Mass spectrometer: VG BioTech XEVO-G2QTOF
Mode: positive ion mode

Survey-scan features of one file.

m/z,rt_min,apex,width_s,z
182.987,0.19,4.9e2,2,-
128.950,0.26,7.6e2,7,1
182.984,0.28,5.4e2,4,-
186.956,0.34,1.0e3,22,-
182.985,0.47,5.5e2,1,-
135.944,0.50,8.0e2,3,-
182.982,0.51,5.1e2,1,-
135.946,0.56,6.1e2,2,-
135.944,0.58,6.6e2,3,1
186.952,0.59,5.4e2,1,1
135.943,0.63,5.8e2,1,-
186.956,0.67,7.6e2,6,-
135.946,0.68,5.5e2,2,-
411.921,0.72,5.7e2,1,-
354.931,0.72,5.0e2,1,-
410.919,0.72,1.0e3,1,-
203.970,0.72,7.8e2,1,-
287.959,0.73,5.3e2,3,-
116.985,0.73,7.3e2,3,-
411.924,0.73,9.0e2,3,-
134.996,0.73,8.7e2,4,-
88.990,0.73,8.2e2,3,-
314.953,0.73,6.6e2,2,-
413.871,0.73,6.3e2,3,-
243.998,0.73,5.7e2,2,-
452.906,0.73,5.7e2,1,-
94.045,0.73,1.0e3,4,-
240.953,0.73,5.5e2,1,-
413.921,0.73,5.1e2,2,-
496.907,0.73,7.3e2,1,-
642.882,0.74,1.3e3,2,1
412.923,0.74,1.1e3,2,-
354.934,0.74,6.4e2,2,-
584.892,0.74,5.5e2,2,-
641.874,0.74,1.4e3,1,-
203.973,0.74,1.2e3,4,-
68.982,0.74,8.7e2,4,-
525.907,0.74,8.1e2,2,-
87.993,0.74,6.6e2,4,-
204.968,0.74,6.1e2,2,-
288.957,0.74,5.3e2,3,-
66.019,0.74,5.1e2,2,-
526.900,0.74,7.3e2,1,-
269.949,0.74,1.7e3,3,-
241.999,0.74,1.5e3,4,-
286.958,0.74,1.1e3,4,-
524.904,0.74,9.4e2,2,-
219.984,0.74,6.5e2,2,-
496.914,0.74,5.7e2,1,-
270.946,0.74,1.7e3,4,1
410.923,0.74,1.6e3,4,-
73.531,0.74,1.1e3,3,-
296.943,0.74,8.1e2,3,-
115.988,0.74,7.6e2,3,-
452.900,0.74,6.0e2,2,-
498.909,0.75,8.5e2,1,-
450.902,0.75,7.7e2,2,-
265.016,0.75,7.3e2,4,-
240.917,0.75,4.9e2,3,-
385.928,0.75,1.2e3,4,-
220.982,0.75,7.5e2,3,-
354.942,0.75,5.6e2,1,-
158.012,0.75,5.0e2,2,-
496.909,0.75,6.3e2,1,-
157.015,0.75,5.1e2,2,-
451.902,0.75,5.0e2,3,-
82.014,0.75,7.6e2,4,-
243.002,0.75,5.1e2,1,-
270.942,0.76,1.2e3,1,-
82.537,0.76,8.6e2,3,-
386.930,0.76,6.0e2,1,-
386.923,0.76,7.1e2,1,-
314.954,0.76,6.9e2,1,-
497.916,0.76,5.5e2,0,-
610.891,0.76,4.9e2,2,-
243.995,0.76,5.0e2,1,-
263.932,0.76,6.1e2,3,-
296.944,0.77,7.3e2,1,-
412.916,0.77,7.6e2,1,-
639.875,0.77,9.1e2,1,-
149.952,0.77,4.9e2,1,-
434.845,0.78,6.2e2,1,-
350.885,0.78,1.3e3,1,1
436.848,0.78,5.4e2,1,-
518.809,0.79,1.6e3,1,-
519.806,0.79,5.0e2,1,-
520.808,0.79,1.2e3,1,-
602.767,0.79,6.3e2,1,-
406.825,0.79,1.0e3,1,-
602.775,0.79,6.1e2,1,-
740.670,0.79,5.6e2,1,-
656.712,0.80,1.1e3,1,1
742.674,0.80,6.1e2,1,-
740.678,0.80,5.7e2,2,-
824.627,0.80,5.0e2,1,-
962.525,0.80,8.2e2,1,-
1047.490,0.81,7.9e2,2,-
1302.381,0.81,6.2e2,1,-
1005.521,0.81,9.1e2,1,-
545.737,0.81,5.9e2,1,-
1257.415,0.81,5.6e2,2,-
1384.346,0.81,9.9e2,1,1
1047.504,0.81,9.2e2,2,-
921.555,0.81,8.1e2,2,-
1089.475,0.81,6.6e2,1,-
1173.450,0.81,5.8e2,1,1
920.553,0.81,5.3e2,1,-
1214.447,0.81,5.0e2,1,-
794.615,0.82,1.7e3,2,-
712.656,0.82,1.4e3,2,-
1132.454,0.82,1.3e3,2,-
1216.412,0.82,1.1e3,2,-
1090.469,0.82,9.4e2,1,-
1046.475,0.82,4.9e2,1,-
1300.391,0.82,1.0e3,2,-
922.553,0.82,8.0e2,2,1
966.538,0.82,6.3e2,1,-
1258.424,0.82,4.9e2,1,-
1048.496,0.82,1.6e3,2,1
796.616,0.82,1.4e3,2,-
1046.495,0.82,1.3e3,1,-
1130.461,0.82,9.4e2,2,1
1300.368,0.82,8.3e2,2,1
1214.417,0.82,7.9e2,2,1
1468.302,0.82,7.6e2,1,1
376.808,0.82,7.6e2,1,-
1175.440,0.82,7.3e2,1,-
630.689,0.82,5.6e2,1,-
965.514,0.82,5.4e2,0,-
1300.415,0.82,5.2e2,2,-
1343.355,0.82,5.1e2,1,1
1048.506,0.82,1.7e3,1,-
628.693,0.82,1.7e3,2,-
1216.429,0.82,9.7e2,1,1
1259.416,0.82,7.8e2,1,-
1133.462,0.82,7.5e2,1,1
882.571,0.82,6.1e2,1,-
1006.517,0.82,1.0e3,2,1
796.629,0.82,8.5e2,1,-
376.805,0.82,7.8e2,2,-
1299.386,0.82,6.5e2,1,-
1173.439,0.82,6.2e2,1,-
798.610,0.82,5.8e2,2,-
294.845,0.83,1.4e3,2,-
878.562,0.83,7.9e2,1,-
966.528,0.83,7.0e2,1,-
965.547,0.83,6.9e2,2,-
1384.319,0.83,5.1e2,1,-
1130.439,0.83,7.1e2,1,-
210.882,0.83,6.4e2,2,-
1258.402,0.83,6.3e2,1,-
1218.416,0.83,5.5e2,2,-
1174.430,0.83,5.3e2,2,-
1302.376,0.83,5.1e2,0,-
601.774,0.83,7.8e2,1,-
296.806,0.83,5.1e2,1,-
716.619,0.84,7.8e2,1,-
548.694,0.84,6.8e2,1,-
380.769,0.84,1.6e3,1,-
249.040,0.84,1.1e3,2,-
632.659,0.84,8.9e2,1,-
601.766,0.84,8.7e2,1,-
517.807,0.84,8.6e2,1,-
349.884,0.84,1.5e3,1,-
296.810,0.84,8.2e2,1,-
418.728,0.84,6.7e2,1,-
603.762,0.84,6.2e2,1,-
351.884,0.84,5.2e2,1,-
208.972,0.84,1.4e3,1,-
265.923,0.84,1.3e3,1,-
632.652,0.84,8.8e2,1,-
292.934,0.84,5.1e2,1,-
214.844,0.84,1.4e3,1,-
390.911,0.84,1.3e3,1,-
280.818,0.84,9.3e2,1,-
532.707,0.84,5.3e2,1,-
282.815,0.84,5.0e2,1,-
306.950,0.84,1.4e3,1,-
280.822,0.84,9.8e2,1,-
247.912,0.84,9.0e2,1,-
214.848,0.85,1.7e3,1,-
195.977,0.85,1.6e3,1,-
296.062,0.85,9.0e2,1,-
165.966,0.85,6.2e2,1,-
221.027,0.85,5.0e2,1,-
214.854,0.85,8.5e2,1,-
112.894,0.85,5.9e2,1,-
296.066,0.85,1.3e3,1,-
360.104,0.85,1.2e3,1,-
209.956,0.85,5.5e2,1,-
261.926,0.85,5.7e2,1,-
167.021,0.85,1.1e3,1,-
336.950,0.85,7.9e2,2,-
310.829,0.86,1.7e3,1,-
446.767,0.86,9.8e2,1,-
342.106,0.86,8.1e2,2,-
140.070,0.86,7.6e2,2,-
158.081,0.86,7.5e2,1,-
176.893,0.86,6.3e2,2,-
484.702,0.86,5.9e2,1,-
175.118,0.86,5.3e2,1,-
160.096,0.86,1.4e3,1,1
106.050,0.86,1.2e3,1,-
446.757,0.86,1.1e3,1,-
322.151,0.86,7.3e2,1,-
338.143,0.86,6.4e2,1,-
171.018,0.86,5.1e2,1,-
116.032,0.86,5.0e2,1,-
214.054,0.86,1.2e3,0,-
259.126,0.86,7.4e2,1,1
133.060,0.86,7.1e2,1,-
142.086,0.86,6.2e2,1,-
517.009,0.86,9.4e2,2,-
305.159,0.86,4.9e2,1,-
132.064,0.86,1.2e3,2,-
309.059,0.86,1.1e3,2,-
186.016,0.86,7.1e2,2,-
394.978,0.86,5.4e2,1,-
286.142,0.87,1.2e3,1,-
109.028,0.87,9.6e2,2,-
383.080,0.87,8.2e2,2,-
221.041,0.87,7.1e2,3,1
116.035,0.87,4.8e2,2,-
162.112,0.87,1.3e3,2,1
298.994,0.87,1.0e3,2,-
181.071,0.87,9.8e2,3,-
81.033,0.87,5.0e2,1,-
214.057,0.88,8.9e2,1,-
309.056,0.88,6.8e2,1,-
259.129,0.88,7.5e2,2,-
394.983,0.88,6.6e2,2,-
115.086,0.88,5.6e2,1,-
149.064,0.88,1.4e3,3,1
394.977,0.88,5.4e2,1,-
357.026,0.89,1.3e3,2,-
219.024,0.89,5.3e2,1,-
235.022,0.89,6.4e2,2,-
174.892,0.90,9.7e2,1,-
247.058,0.90,9.3e2,2,-
112.999,0.91,5.6e2,3,-
176.095,0.91,1.5e3,1,-
219.026,0.91,5.8e2,1,-
277.034,0.91,5.5e2,1,-
160.097,0.91,1.1e3,2,-
202.952,0.91,7.0e2,1,-
343.963,0.92,5.2e2,1,-
335.978,0.92,1.3e3,1,-
441.935,0.92,5.5e2,1,-
251.076,0.92,4.9e2,1,-
293.063,0.92,1.5e3,1,-
204.087,0.92,7.3e2,4,-
115.039,0.92,6.1e2,5,-
591.994,0.92,5.9e2,1,-
121.028,0.93,1.3e3,2,-
394.055,0.93,5.7e2,1,-
591.985,0.93,5.6e2,2,-
153.076,0.93,5.5e2,2,-
263.992,0.93,4.9e2,1,-
438.045,0.93,1.5e3,1,-
97.028,0.93,8.7e2,2,-
426.046,0.93,8.7e2,2,1
134.080,0.93,8.4e2,5,-
279.050,0.93,7.9e2,1,-
146.117,0.93,1.3e3,3,-
176.093,0.93,8.3e2,2,-
225.017,0.93,6.0e2,1,-
275.995,0.93,5.8e2,1,-
93.034,0.93,5.8e2,2,-
495.022,0.93,5.4e2,1,-
306.001,0.93,5.1e2,1,-
458.189,0.93,4.9e2,1,-
286.092,0.93,1.6e3,1,-
175.060,0.93,1.3e3,2,-
83.049,0.93,1.1e3,3,-
396.040,0.93,6.7e2,1,-
279.047,0.93,6.9e2,1,-
490.180,0.93,5.8e2,1,1
127.039,0.94,1.6e3,4,1
379.170,0.94,1.2e3,2,-
220.079,0.94,7.2e2,1,-
158.117,0.94,1.6e3,3,1
124.039,0.94,1.4e3,2,-
145.050,0.94,1.1e3,3,-
148.096,0.94,5.1e2,3,-
300.047,0.94,1.2e3,0,-
205.119,0.94,9.7e2,2,-
308.103,0.94,6.0e2,1,-
454.158,0.94,7.4e2,2,-
229.155,0.94,5.7e2,1,-
631.157,0.94,5.4e2,2,-
276.109,0.94,5.4e2,2,-
175.108,0.95,1.0e3,3,-
174.113,0.95,1.0e3,3,-
286.088,0.95,5.7e2,1,-
206.102,0.95,1.2e3,3,-
163.059,0.95,6.7e2,5,-
274.103,0.95,1.1e3,2,-
85.047,0.95,5.5e2,2,-
543.141,0.95,5.0e2,1,-
332.135,0.95,8.1e2,1,-
543.133,0.95,7.1e2,2,-
414.044,0.95,6.5e2,3,-
348.149,0.95,5.8e2,2,-
346.126,0.95,5.0e2,1,-
424.146,0.95,1.5e3,2,-
426.159,0.95,1.1e3,3,1
130.059,0.95,6.7e2,1,-
150.076,0.95,6.4e2,2,-
144.101,0.96,1.3e3,3,-
524.181,0.96,1.2e3,3,-
527.208,0.96,8.2e2,2,-
294.003,0.96,6.3e2,2,-
396.147,0.96,6.0e2,2,-
444.169,0.96,1.4e3,3,1
152.056,0.96,1.2e3,3,-
136.075,0.96,1.1e3,2,-
464.117,0.96,5.7e2,1,-
426.166,0.96,7.6e2,1,-
160.133,0.96,7.1e2,2,-
158.052,0.96,4.9e2,1,-
526.197,0.96,4.9e2,2,-
130.086,0.96,1.5e3,3,-
332.137,0.96,9.6e2,1,-
396.035,0.96,7.3e2,4,-
325.106,0.96,6.5e2,3,-
238.090,0.96,5.0e2,2,-
85.028,0.96,1.1e3,4,-
114.055,0.96,7.5e2,2,-
229.156,0.96,6.3e2,2,-
396.149,0.97,6.2e2,1,-
495.065,0.97,5.9e2,1,-
142.086,0.97,1.5e3,3,-
130.122,0.97,1.2e3,2,-
497.082,0.97,7.8e2,1,-
303.067,0.97,5.4e2,2,-
160.108,0.97,9.5e2,2,-
174.075,0.97,7.6e2,3,-
495.071,0.97,5.7e2,3,-
664.118,0.97,7.9e2,3,-
194.077,0.97,5.8e2,1,-
474.243,0.97,5.4e2,3,-
325.111,0.97,5.0e2,1,-
379.174,0.97,6.6e2,1,-
578.112,0.97,6.4e2,1,1
460.203,0.97,6.0e2,1,-
256.130,0.98,4.9e2,1,-
283.201,0.98,6.7e2,2,-
578.101,0.98,5.7e2,2,-
381.189,0.98,7.0e2,1,-
405.005,0.98,5.0e2,1,-
189.039,0.98,6.2e2,5,-
335.980,0.98,5.3e2,2,-
277.031,0.99,5.5e2,3,-
263.016,0.99,1.3e3,7,-
72.081,0.99,4.8e2,3,-
147.078,1.00,5.1e2,2,-
231.026,1.01,5.0e2,3,-
343.113,1.01,9.0e2,2,-
488.262,1.01,4.9e2,2,1
69.034,1.02,4.8e2,2,-
351.068,1.02,7.8e2,2,-
367.193,1.02,1.0e3,3,-
265.109,1.02,5.3e2,1,-
261.038,1.03,4.9e2,1,-
345.126,1.03,7.0e2,3,-
405.010,1.04,6.8e2,5,-
147.066,1.04,7.3e2,3,-
148.059,1.05,7.0e2,2,-
202.950,1.08,7.2e2,1,-
98.984,1.09,7.8e2,6,-
189.041,1.09,6.1e2,4,-
115.039,1.09,5.1e2,1,-
160.060,1.09,8.9e2,4,-
205.950,1.11,8.5e2,6,-
277.972,1.12,6.2e2,2,-
142.085,1.12,4.9e2,3,-
302.062,1.13,4.8e2,1,-
189.038,1.13,5.1e2,7,-
175.022,1.13,4.8e2,2,-
141.958,1.13,5.7e2,6,-
188.092,1.14,1.4e3,7,1
202.951,1.16,7.3e2,7,-
139.001,1.16,6.8e2,2,-
143.124,1.17,7.0e2,1,-
128.950,1.18,5.3e2,3,-
230.989,1.18,5.2e2,2,-
158.961,1.18,6.7e2,8,-
118.086,1.21,1.2e3,2,-
130.966,1.21,5.1e2,2,-
193.072,1.21,5.0e2,3,-
264.109,1.21,5.8e2,1,-
246.098,1.22,6.7e2,2,-
335.943,1.22,5.7e2,1,-
202.953,1.22,6.2e2,1,-
262.093,1.22,6.0e2,1,-
263.956,1.22,7.6e2,5,-
157.013,1.23,1.2e3,8,-
244.080,1.23,9.4e2,2,-
111.008,1.23,7.9e2,8,-
175.023,1.23,5.4e2,4,-
